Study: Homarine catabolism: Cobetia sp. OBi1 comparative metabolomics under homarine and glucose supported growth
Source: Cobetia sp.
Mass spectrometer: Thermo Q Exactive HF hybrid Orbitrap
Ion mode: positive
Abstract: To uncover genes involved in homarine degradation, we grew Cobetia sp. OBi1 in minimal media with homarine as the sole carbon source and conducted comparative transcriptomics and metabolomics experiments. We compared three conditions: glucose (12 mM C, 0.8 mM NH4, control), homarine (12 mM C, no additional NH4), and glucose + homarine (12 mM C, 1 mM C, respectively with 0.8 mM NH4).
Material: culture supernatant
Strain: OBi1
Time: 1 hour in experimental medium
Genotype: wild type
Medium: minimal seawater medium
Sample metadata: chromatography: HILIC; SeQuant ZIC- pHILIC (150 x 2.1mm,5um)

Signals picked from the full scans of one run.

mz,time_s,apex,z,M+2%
107.061,571,4.3e4,-,-
244.191,571,4.1e4,-,-
159.077,571,4.1e4,-,-
161.096,572,5.2e4,-,-
338.057,572,4.8e4,-,-
299.044,572,3.4e4,-,-
222.951,572,4.3e4,-,-
171.092,572,4.1e4,-,-
102.067,572,3.7e4,-,-
235.093,572,3.1e4,-,-
119.061,572,2.5e4,-,-
98.061,573,8.3e4,-,-
277.083,573,4.7e4,-,-
112.076,573,4.0e4,-,-
98.985,573,4.0e4,-,-
289.176,573,3.3e4,-,-
114.067,573,3.1e4,-,-
400.036,573,2.7e4,-,-
295.026,573,2.6e4,-,-
343.155,573,2.4e4,-,-
158.154,574,8.8e4,-,-
166.059,574,3.4e4,-,-
136.087,574,3.3e4,-,-
109.102,574,3.1e4,-,-
125.091,574,2.7e4,-,-
129.077,574,2.6e4,-,-
139.058,575,1.1e5,-,-
151.062,575,4.0e4,-,-
66.035,575,3.3e4,-,-
124.076,575,3.3e4,-,-
149.082,575,2.8e4,-,-
335.978,575,2.2e4,-,-
279.060,576,4.2e4,-,-
288.290,576,3.1e4,-,-
240.065,576,2.6e4,-,-
72.045,576,2.5e4,-,-
148.097,576,2.4e4,-,-
330.264,576,2.3e4,-,-
160.108,577,4.0e4,-,-
142.087,577,3.3e4,-,-
